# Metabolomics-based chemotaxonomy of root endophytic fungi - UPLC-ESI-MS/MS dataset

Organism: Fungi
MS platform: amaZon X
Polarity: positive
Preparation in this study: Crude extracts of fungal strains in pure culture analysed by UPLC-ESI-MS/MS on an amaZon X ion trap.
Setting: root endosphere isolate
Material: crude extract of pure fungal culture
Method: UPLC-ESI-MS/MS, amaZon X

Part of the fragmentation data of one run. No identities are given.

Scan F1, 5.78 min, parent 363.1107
188.973,9 232.977,8
247.095,20 255.991,15
258.898,14 261.062,11
264.201,9 273.013,7
273.867,10 275.079,46
276.121,27 277.077,32
293.241,9 293.947,11
299.064,10 301.140,34
302.198,7 303.090,23
306.109,11 315.053,12
317.087,53 318.053,36
318.248,9 319.248,100
319.697,10 325.059,11
325.236,13 326.167,9
335.294,23 343.307,9
344.097,12 345.076,85
346.030,8 352.024,10
355.272,9 361.071,24

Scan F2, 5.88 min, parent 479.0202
343.126,100 344.137,19
345.098,7 361.111,30
362.166,6 363.140,5

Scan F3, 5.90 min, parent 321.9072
135.118,14 145.183,3
163.165,3 165.078,6
167.013,15 173.056,4
175.050,4 177.121,4
181.074,6 189.107,4
199.083,10 205.009,4
211.075,4 215.126,5
216.953,4 217.137,4
219.083,18 221.131,3
223.145,4 227.045,5
233.076,10 245.066,8
257.115,22 258.161,4
259.162,17 261.026,7
261.173,4 274.031,3
275.134,87 276.158,12
277.106,17 285.099,21
302.084,8 303.118,100
304.107,14 305.209,11

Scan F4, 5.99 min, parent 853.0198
380.291,3 398.313,20
399.323,8 706.431,100
707.394,56 708.379,17

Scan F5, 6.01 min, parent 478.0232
317.219,2 343.126,67
344.107,9 345.140,18
359.168,5 361.115,100
362.130,17 459.115,3

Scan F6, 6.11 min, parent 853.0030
380.289,2 398.355,24
399.318,6 560.308,5
706.431,100 707.402,46
708.405,12 833.306,2
850.469,3

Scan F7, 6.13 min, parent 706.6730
349.053,3 363.142,6
366.262,4 378.055,3
379.097,13 380.073,10
381.073,23 382.054,4
383.027,7 398.306,52
399.267,9 454.274,3
468.057,5 476.255,3
511.139,4 554.210,3
559.282,4 560.344,100
561.409,33 562.323,9
614.928,3 617.912,4
621.928,3 629.227,5
630.022,4 642.016,3
643.163,3 645.121,4
647.209,3 660.166,6
670.747,3 687.202,11
688.209,5 688.911,3
689.244,3 690.139,3

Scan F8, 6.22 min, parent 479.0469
291.048,3 343.130,17
344.133,5 345.147,17
346.114,3 347.147,8
359.118,11 360.089,2
361.111,100 362.126,22
363.116,10 407.143,3
433.111,3 435.150,3
459.164,6 461.155,3
462.019,4

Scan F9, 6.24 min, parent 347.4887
277.147,4 278.138,2
285.182,100 286.164,17
293.147,3 303.154,97
304.182,13 329.143,22

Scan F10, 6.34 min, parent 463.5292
291.101,4 301.120,13
327.103,4 329.122,4
345.144,100 346.138,23
347.121,42 363.243,2
419.180,6 445.198,8

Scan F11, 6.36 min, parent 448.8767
249.049,2 251.063,5
325.099,3 343.133,100
344.123,21 345.140,22
346.059,4 347.155,3

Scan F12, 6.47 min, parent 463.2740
251.040,27 252.052,5
259.103,2 287.017,2
301.172,2 305.121,2
327.133,5 343.121,4
345.124,100 346.170,24
347.152,16 401.156,2
419.203,3 445.221,7
446.209,2

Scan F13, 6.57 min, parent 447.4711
283.114,4 321.104,3
329.122,10 330.119,3
331.082,10 343.125,100
344.171,19 345.126,46
369.212,2 387.212,6
411.174,2 428.225,3
429.197,2

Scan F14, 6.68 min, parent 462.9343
251.083,9 259.175,2
303.082,2 327.112,2
343.127,100 344.110,26
345.121,70 346.108,12
347.124,8 445.213,3

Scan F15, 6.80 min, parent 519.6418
343.139,100 344.120,20
345.178,5 415.114,6
459.167,25 460.129,6
461.185,3

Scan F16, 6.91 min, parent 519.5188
249.038,2 343.142,100
344.112,20 345.083,4
361.226,3 429.154,2
459.133,25 460.197,7
461.175,3

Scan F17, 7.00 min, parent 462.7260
327.161,19 328.120,3
343.121,48 344.133,12
345.140,100 346.128,19
417.162,3 419.166,2

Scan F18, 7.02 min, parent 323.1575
123.111,2 135.056,12
165.106,8 169.140,2
173.160,3 175.128,4
181.057,3 183.111,2
191.137,3 199.046,4
203.208,7 211.035,5
225.172,4 227.057,8
235.073,3 243.121,22
257.121,7 259.144,100
260.158,6 261.190,50
262.111,3 275.117,8
276.146,2 277.225,11
278.968,2 287.145,31
303.070,6 304.225,4
305.096,91 306.127,6

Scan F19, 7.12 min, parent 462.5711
303.128,4 327.120,4
329.191,5 343.125,56
344.122,12 345.130,100
346.137,18 347.132,3
401.104,3 417.132,2
419.137,2 445.216,6

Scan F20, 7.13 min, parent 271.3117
120.018,6 149.084,30
157.021,29 171.053,22
183.135,83 195.057,57
201.053,51 211.116,28
212.053,30 215.273,100
216.022,51 223.114,16
225.133,33 251.235,62
253.145,13

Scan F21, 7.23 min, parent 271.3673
107.052,11 119.136,18
129.021,9 138.022,19
139.021,10 143.026,19
143.959,9 145.076,10
160.147,16 169.146,11
183.132,65 183.990,8
185.024,28 196.084,11
199.146,9 201.097,9
202.178,15 217.115,17
223.044,36 225.150,100
227.132,30 233.209,11
241.053,10 245.241,24
251.176,44 255.178,13

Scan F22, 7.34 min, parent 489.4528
251.040,21 252.071,4
327.132,7 345.121,100
346.140,20 347.162,2

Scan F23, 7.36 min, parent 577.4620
177.149,3 256.082,3
273.050,2 285.133,8
286.060,2 295.167,3
321.155,3 327.112,4
343.040,5 345.121,5
361.126,3 388.182,4
403.054,2 414.317,4
427.266,2 431.215,2
432.185,3 441.231,100
442.203,19 443.231,8
445.189,5 458.196,3
461.184,2 472.034,3
476.129,3 489.185,2
500.251,3 513.919,2
517.172,2 528.152,2
530.935,2 533.233,6
541.277,2 558.153,12
559.198,7 560.129,3

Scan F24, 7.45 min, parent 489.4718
166.989,3 251.026,22
252.016,2 327.127,4
343.130,6 345.141,100
346.142,17 347.114,3
427.192,4 428.132,2

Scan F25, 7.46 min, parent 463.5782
251.065,2 257.190,2
259.139,2 287.135,7
303.112,4 318.120,2
321.138,4 329.166,7
329.300,3 330.192,4
344.177,5 345.119,100
346.136,28 347.194,31
373.212,2 392.116,2
402.303,3 418.012,2
419.063,2 419.293,2
445.224,21 446.221,8
447.177,2

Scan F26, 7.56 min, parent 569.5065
353.171,16 354.190,4
509.303,100 510.270,32
511.265,7

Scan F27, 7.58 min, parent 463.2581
285.203,5 287.063,13
295.070,3 299.129,4
300.227,4 301.189,6
302.053,3 303.126,10
304.169,3 317.076,6
319.128,12 319.960,3
327.195,7 328.087,4
329.143,5 331.116,4
342.206,3 343.117,38
344.163,31 345.137,100
346.101,28 347.123,29
363.053,4 400.266,4
401.206,8 403.220,13
417.127,4 418.223,8
419.224,17 420.232,3
428.213,6 431.653,3
443.212,4 444.295,9
445.203,74 446.225,19

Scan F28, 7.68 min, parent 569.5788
303.144,4 353.145,11
354.155,2 487.121,4
505.057,2 508.294,2
509.269,100 510.250,24
511.224,5

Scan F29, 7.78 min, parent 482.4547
257.109,7 259.208,8
286.996,2 303.134,94
304.173,15 305.141,7
321.115,100 322.097,22
446.046,7 446.699,13
447.108,25 448.093,5
449.175,2 463.762,3
464.297,12 465.048,39
465.872,3 466.116,5

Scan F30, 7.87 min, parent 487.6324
305.170,4 325.176,4
327.183,4 343.108,100
344.081,18 345.138,44
409.148,5 427.223,23
471.137,5

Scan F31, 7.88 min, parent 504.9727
198.973,5 251.045,29
252.019,5 257.120,2
283.105,5 303.020,3
327.116,3 328.115,4
329.137,5 343.115,96
344.116,21 345.113,100
346.134,22 347.146,5
359.009,5 360.090,3
361.020,9 368.245,2
386.099,5 387.130,3
389.137,10 415.908,3
416.663,2 417.031,4
418.023,3 443.115,7
443.329,3 444.235,4
445.252,16 446.245,6
459.178,6 460.175,2
461.246,7 487.225,6
489.157,7

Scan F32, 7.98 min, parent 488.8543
327.157,4 343.128,30
344.156,6 345.116,100
346.093,19 427.128,3

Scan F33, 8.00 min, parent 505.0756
249.028,3 250.981,3
327.125,11 343.131,100
344.126,16 345.117,13
347.176,3 435.214,2
443.170,18 444.197,5
445.201,3 459.183,4
485.110,3 489.205,6

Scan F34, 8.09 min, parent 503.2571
327.130,3 343.101,100
344.080,17 345.053,4
443.161,17 444.141,3

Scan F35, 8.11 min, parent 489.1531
177.923,2 281.172,2
299.094,2 327.232,5
343.096,100 344.100,12
345.126,74 346.148,10
417.101,3 427.220,3
429.227,7 445.166,4
446.241,5 471.088,3

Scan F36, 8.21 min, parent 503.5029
167.023,2 199.066,3
283.117,7 284.113,3
307.095,4 325.167,5
327.145,10 328.111,3
329.082,3 343.147,100
344.151,17 345.166,17
359.126,10 360.145,2
361.144,4 399.116,5
425.064,2 427.213,9
428.131,3 443.185,27
444.159,4 458.184,5
459.172,67 460.216,16
461.208,14 471.187,4
485.329,2 487.086,2

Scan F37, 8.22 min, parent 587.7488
167.865,4 281.106,39
282.188,10 283.164,46
325.026,5 327.082,10
341.272,4 343.097,4
351.106,24 356.897,6
399.145,66 400.122,26
401.243,12 409.093,7
417.071,6 425.161,16
426.138,9 427.184,32
445.179,100 446.178,10
453.249,6 462.103,5
469.160,99 470.104,25
471.181,26 472.067,4
496.928,3 525.169,6
531.162,9 543.097,29
544.233,6 568.302,6
569.126,7 570.084,4
570.386,14 571.257,6

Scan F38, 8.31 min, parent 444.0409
281.134,15 283.176,11
325.125,10 327.144,7
399.172,98 400.185,23
401.189,100 402.177,7
425.181,2

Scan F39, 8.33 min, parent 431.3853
161.079,8 169.083,2
171.097,2 181.066,3
199.109,7 223.139,7
241.133,20 242.152,3
243.118,5 245.097,5
259.130,3 269.118,8
285.127,3 287.144,100
288.135,17 303.129,6
305.115,28 306.127,6
349.094,2 367.115,3
385.176,2 395.118,2
413.159,42 414.153,10

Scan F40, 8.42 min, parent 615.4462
265.093,2 283.158,15
284.188,4 327.178,3
333.050,2 365.145,3
377.075,23 378.088,3
409.194,52 410.146,8
427.205,39 428.211,14
429.235,2 453.151,55
454.173,11 455.216,2
469.117,3 470.253,4
471.184,38 472.186,7
473.205,2 490.304,2
553.117,5 555.193,3
571.169,18 572.172,4
597.141,100 598.147,35
599.170,7
